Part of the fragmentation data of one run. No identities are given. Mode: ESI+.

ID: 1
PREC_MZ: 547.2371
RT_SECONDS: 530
m/z	intensidad
105.0714	12
117.0691	11
118.0843	11
119.0836	19
208.1023	12
223.1085	12
263.1283	24
270.2783	16
445.3949	14
547.2358	100

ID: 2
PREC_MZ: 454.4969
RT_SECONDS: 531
m/z	intensidad
86.0995	17
101.0717	17
122.0222	15
155.1056	15
173.0395	17
226.2534	23
363.2809	23
382.2384	15
452.5078	38
454.5009	100

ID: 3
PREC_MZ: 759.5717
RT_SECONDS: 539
m/z	intensidad
107.0881	6
184.0726	100
185.0723	14
192.0424	6
339.2885	7
352.2759	8
466.5341	9
617.5090	7
702.5911	8
759.5735	29

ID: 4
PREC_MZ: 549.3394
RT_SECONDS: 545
m/z	intensidad
207.0599	12
225.0740	16
237.1073	11
265.1737	13
298.3081	15
377.1925	26
437.2086	22
489.3205	31
490.3291	23
549.3436	100

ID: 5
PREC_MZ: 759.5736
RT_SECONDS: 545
m/z	intensidad
184.0732	100
185.0766	7
391.3314	8
419.3123	8
433.3287	6
489.3161	8
563.4937	6
647.4479	9
661.6135	7
759.5759	43

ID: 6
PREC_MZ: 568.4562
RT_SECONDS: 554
m/z	intensidad
169.0858	24
197.0827	28
265.2484	21
284.2944	47
285.2969	29
297.1750	24
298.3089	100
299.3107	18
566.6169	17
568.4510	59

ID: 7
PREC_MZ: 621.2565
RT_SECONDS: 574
m/z	intensidad
125.0580	12
137.0428	12
179.0822	13
245.1950	13
296.1974	12
322.2471	12
334.2575	13
350.2658	15
405.2120	12
621.2579	100

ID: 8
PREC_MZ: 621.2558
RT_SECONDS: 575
m/z	intensidad
89.0591	16
141.0910	14
165.1102	15
167.1008	14
225.1084	16
307.2702	13
334.9262	15
476.3683	16
618.5952	14
621.2571	100

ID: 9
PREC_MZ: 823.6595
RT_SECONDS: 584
m/z	intensidad
127.1137	9
184.0729	100
185.0769	26
401.3272	10
417.3210	9
423.3236	89
424.3264	38
441.3269	26
442.3357	11
522.5985	9

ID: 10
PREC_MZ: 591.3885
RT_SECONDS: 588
m/z	intensidad
95.0896	13
104.1103	11
107.0884	12
109.0657	11
310.1339	14
479.2607	47
536.4625	12
565.5010	12
589.4118	18
591.3880	100

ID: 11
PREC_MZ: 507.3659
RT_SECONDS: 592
m/z	intensidad
212.2319	31
254.2837	100
256.2545	23
258.2792	43
282.3167	71
286.3120	47
492.5542	76
493.5552	21
505.3884	30
507.3725	65

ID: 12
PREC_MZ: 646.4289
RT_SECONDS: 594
m/z	intensidad
190.1575	14
223.0941	35
234.1479	15
280.1548	38
472.2644	15
584.3907	13
586.4081	27
587.4157	18
644.4099	18
646.4278	100

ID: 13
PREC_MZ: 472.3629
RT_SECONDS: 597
m/z	intensidad
125.0589	38
135.0426	22
153.0534	100
154.0563	18
171.0655	55
172.1143	30
248.0886	15
251.0801	13
362.2321	13
470.5203	16

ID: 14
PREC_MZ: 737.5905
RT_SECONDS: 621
m/z	intensidad
181.0501	40
184.0718	19
191.0664	26
207.0673	18
253.0712	100
254.0756	20
554.5113	27
575.5055	53
576.5085	24
577.5210	24

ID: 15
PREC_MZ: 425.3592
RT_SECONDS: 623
m/z	intensidad
110.9943	12
111.0446	12
121.1037	13
133.0989	19
163.1185	13
182.0788	13
226.2554	13
293.2754	11
324.3206	24
425.3583	100

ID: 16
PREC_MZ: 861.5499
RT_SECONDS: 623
m/z	intensidad
415.1737	100
416.1841	30
471.2383	57
472.2428	32
527.2999	68
528.3035	19
581.2365	34
582.2396	17
619.2870	21
731.4090	31

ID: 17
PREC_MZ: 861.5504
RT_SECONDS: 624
m/z	intensidad
415.1750	91
416.1793	37
471.2382	99
472.2444	39
527.3007	100
528.3029	57
581.2408	30
582.2371	33
619.2873	42
637.2979	40

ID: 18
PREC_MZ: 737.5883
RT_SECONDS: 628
m/z	intensidad
163.0749	17
181.0488	28
184.0710	16
191.0765	25
209.0810	17
253.0689	100
271.0824	22
282.2863	16
575.4986	38
576.5073	22

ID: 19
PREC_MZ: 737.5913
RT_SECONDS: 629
m/z	intensidad
135.0472	14
163.0740	12
181.0497	41
207.0638	11
209.0801	28
235.0617	20
253.0694	100
254.0764	53
575.4991	30
595.4692	14

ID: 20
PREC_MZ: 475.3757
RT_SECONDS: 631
m/z	intensidad
116.0532	44
125.0735	28
131.0888	28
151.1431	32
256.2621	30
419.3255	34
429.3748	57
431.3824	35
473.3639	34
475.3777	100

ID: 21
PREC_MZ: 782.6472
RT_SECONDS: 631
m/z	intensidad
184.0723	87
195.0036	24
209.0829	24
235.0618	28
253.0700	100
271.0809	27
383.2083	31
495.3321	19
617.5245	19
779.5414	20

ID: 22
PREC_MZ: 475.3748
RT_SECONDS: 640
m/z	intensidad
120.0819	92
120.1006	63
148.0867	61
160.1091	70
167.1136	70
219.1802	62
228.2305	61
256.2629	67
288.2366	100
363.2318	80

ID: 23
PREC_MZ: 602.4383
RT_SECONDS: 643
m/z	intensidad
124.0874	30
207.0668	33
225.0761	68
301.1411	24
337.2032	19
415.3452	16
490.3215	32
493.2807	29
545.3804	28
602.4429	100

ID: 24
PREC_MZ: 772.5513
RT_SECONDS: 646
m/z	intensidad
74.9400	7
86.1014	7
139.1100	6
184.0739	100
185.0798	12
221.0620	6
323.2042	6
461.2536	6
756.5488	6
772.5548	13

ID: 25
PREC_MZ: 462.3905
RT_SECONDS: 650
m/z	intensidad
85.1044	36
95.0861	36
124.0890	37
125.0667	43
243.0764	31
252.1187	36
315.1882	33
407.2065	36
420.3503	32
462.3916	100

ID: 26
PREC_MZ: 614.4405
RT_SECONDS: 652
m/z	intensidad
175.1323	10
227.1978	9
247.1188	9
480.5112	10
481.5197	11
502.3125	17
503.3140	13
504.3426	12
567.4500	9
614.4379	100

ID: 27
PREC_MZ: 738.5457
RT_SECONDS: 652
m/z	intensidad
135.0825	12
181.0519	21
207.0664	13
209.0797	12
235.0599	12
253.0700	58
254.0776	13
271.0866	13
601.5170	18
738.5464	100

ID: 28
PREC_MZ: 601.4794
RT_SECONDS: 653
m/z	intensidad
89.0609	8
124.0878	27
177.1188	9
193.1623	9
254.1585	8
321.2386	53
322.2500	11
599.4594	9
599.5027	11
601.4789	100

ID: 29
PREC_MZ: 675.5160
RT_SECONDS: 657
m/z	intensidad
133.1082	12
165.1457	14
184.0702	18
193.1180	13
320.1480	12
594.9211	14
671.5590	12
672.5948	12
673.5074	32
675.5145	100

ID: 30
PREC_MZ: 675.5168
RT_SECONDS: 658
m/z	intensidad
95.0838	7
101.0692	19
122.9814	8
146.1049	9
166.1333	8
377.2639	9
381.3799	7
421.2772	7
673.4998	27
675.5159	100

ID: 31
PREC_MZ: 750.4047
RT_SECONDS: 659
m/z	intensidad
101.0937	11
135.0556	13
181.0505	10
184.0717	17
253.0706	33
578.5297	10
709.3823	100
710.3848	68
711.3755	33
712.3774	32

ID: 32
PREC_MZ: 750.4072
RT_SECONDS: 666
m/z	intensidad
184.0715	16
209.0784	5
253.0706	5
480.5244	4
693.3552	5
709.3802	100
710.3802	49
711.3782	52
712.3853	21
713.4106	5

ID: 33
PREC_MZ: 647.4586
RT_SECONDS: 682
m/z	intensidad
286.1459	16
333.1899	13
347.1731	14
441.2933	12
442.2909	14
591.3998	16
645.3953	12
645.4833	14
645.5194	24
647.4576	100

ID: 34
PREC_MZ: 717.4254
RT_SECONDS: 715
m/z	intensidad
111.0803	17
193.1667	22
255.2880	18
353.2614	17
420.2496	32
497.2771	100
498.2820	59
573.4850	36
574.4807	26
717.4260	56

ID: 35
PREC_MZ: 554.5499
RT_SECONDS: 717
m/z	intensidad
189.1308	20
270.2771	82
271.2878	29
283.3174	26
299.3179	26
311.2935	53
493.5712	24
551.6282	53
552.6077	24
554.5485	100

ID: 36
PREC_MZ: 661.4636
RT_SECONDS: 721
m/z	intensidad
225.0748	16
226.0805	16
291.2312	18
321.1343	13
385.2834	13
495.2684	23
549.3530	37
551.3293	21
608.3948	15
661.4654	100

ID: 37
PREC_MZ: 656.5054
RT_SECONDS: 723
m/z	intensidad
125.0803	14
163.1140	12
179.0688	19
197.0840	22
223.1002	11
225.0771	100
226.0812	11
302.2459	11
305.1419	12
601.4814	17

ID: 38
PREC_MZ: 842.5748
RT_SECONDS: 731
m/z	intensidad
145.9513	17
322.2366	14
347.1797	18
383.9272	13
494.3138	14
590.9484	14
643.5186	28
645.5255	18
839.7523	14
842.5767	100

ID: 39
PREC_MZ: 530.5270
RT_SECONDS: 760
m/z	intensidad
81.0696	19
113.0564	14
133.1038	14
220.0473	18
225.1294	15
245.2354	14
295.2827	19
528.3807	35
528.5488	28
530.5290	100

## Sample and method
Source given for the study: Homo sapiens
Mass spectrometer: maXis
Material: fermented food
Dataset: CF Sputum vs. Food
Accession: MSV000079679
